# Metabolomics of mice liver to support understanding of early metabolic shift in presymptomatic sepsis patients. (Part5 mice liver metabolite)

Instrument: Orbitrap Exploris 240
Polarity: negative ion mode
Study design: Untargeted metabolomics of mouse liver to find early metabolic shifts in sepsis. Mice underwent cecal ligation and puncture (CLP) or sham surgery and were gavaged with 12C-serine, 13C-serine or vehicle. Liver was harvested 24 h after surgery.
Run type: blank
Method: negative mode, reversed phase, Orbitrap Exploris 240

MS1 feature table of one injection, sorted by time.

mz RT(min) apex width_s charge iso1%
100.953 14.71 3.3e4 7 - -
336.879 14.71 2.9e4 12 - -
557.870 14.72 4.5e4 14 - -
598.854 14.72 3.9e4 20 - -
417.849 14.72 3.9e4 11 - -
266.896 14.72 3.5e4 17 - -
624.755 14.72 3.2e4 7 - -
75.009 14.72 3.1e4 12 - -
190.924 14.72 2.9e4 12 - -
300.953 14.72 2.7e4 7 - -
756.741 14.72 2.5e4 9 - -
669.750 14.72 2.4e4 7 - -
619.766 14.73 4.3e4 9 - -
195.855 14.73 3.5e4 6 - -
340.203 14.73 3.1e4 9 - -
522.776 14.73 3.1e4 5 - -
482.811 14.73 3.0e4 10 - -
319.890 14.74 4.8e4 16 - -
191.932 14.74 4.6e4 12 - -
248.922 14.74 3.2e4 10 - -
335.881 14.74 2.4e4 5 - -
318.799 14.75 3.5e4 8 - -
166.994 14.75 3.4e4 9 - -
583.811 14.75 3.2e4 8 - -
128.871 14.76 3.2e4 7 - -
330.899 14.76 2.6e4 5 - -
550.799 14.77 5.1e4 23 - -
793.691 14.77 3.7e4 7 - -
657.717 14.77 3.1e4 7 - -
189.940 14.77 2.8e4 4 - -
167.923 14.77 2.8e4 6 - -
159.947 14.77 2.4e4 4 - -
367.877 14.78 4.9e4 10 - -
199.851 14.78 4.3e4 7 - -
162.934 14.78 4.1e4 28 - -
312.836 14.78 4.0e4 10 - -
287.939 14.78 4.0e4 8 - -
451.808 14.78 3.7e4 10 - -
199.894 14.78 3.3e4 7 - -
324.846 14.78 3.1e4 7 - -
536.212 14.79 3.6e4 7 - -
220.945 14.79 2.9e4 7 - -
512.829 14.79 2.7e4 7 - -
227.887 14.79 2.6e4 9 - -
209.919 14.80 4.8e4 4 - -
468.816 14.80 4.2e4 6 - -
309.857 14.80 4.0e4 25 - -
579.813 14.80 3.7e4 19 - -
193.997 14.80 3.5e4 10 - -
246.908 14.80 3.2e4 14 - -
525.771 14.80 2.9e4 9 - -
157.881 14.80 2.6e4 5 - -
527.808 14.81 4.1e4 8 - -
463.890 14.81 4.1e4 10 - -
159.878 14.81 3.4e4 5 - -
260.902 14.81 3.0e4 11 - -
191.937 14.81 2.9e4 5 - -
215.862 14.83 3.2e4 7 - -
591.762 14.83 3.1e4 7 - -
594.838 14.83 2.8e4 9 - -
355.850 14.84 3.8e4 5 - -
86.947 14.84 3.7e4 10 - -
464.803 14.84 3.3e4 7 - -
147.939 14.84 2.3e4 5 - -
201.867 14.85 3.6e4 7 - -
134.875 14.85 3.5e4 11 - -
186.934 14.86 3.8e4 4 - -
96.960 14.86 3.1e4 7 - -
225.798 14.86 3.0e4 10 - -
369.877 14.86 3.0e4 8 - -
619.767 14.87 3.4e4 8 - -
308.864 14.87 3.3e4 3 - -
115.957 14.87 2.9e4 9 - -
328.891 14.87 2.6e4 14 - -
260.981 14.87 2.5e4 7 - -
120.908 14.87 2.5e4 10 - -
130.984 14.87 2.4e4 7 - -
321.889 14.87 2.3e4 7 - -
218.952 14.88 3.5e4 6 - -
230.905 14.88 3.4e4 16 - -
455.786 14.88 2.6e4 5 - -
344.864 14.88 2.6e4 6 - -
304.915 14.89 4.9e4 4 - -
135.895 14.89 3.2e4 6 - -
197.924 14.89 2.8e4 3 - -
744.047 14.90 4.8e4 7 - -
417.849 14.90 2.9e4 4 - -
238.858 14.90 2.8e4 8 - -
860.677 14.91 3.5e4 12 - -
204.018 14.92 4.7e4 30 - -
755.077 14.92 4.3e4 5 - -
617.767 14.92 2.4e4 4 - -
325.907 14.93 2.7e4 6 - -
468.816 14.95 3.1e4 6 - -
756.075 14.96 3.9e4 5 - -
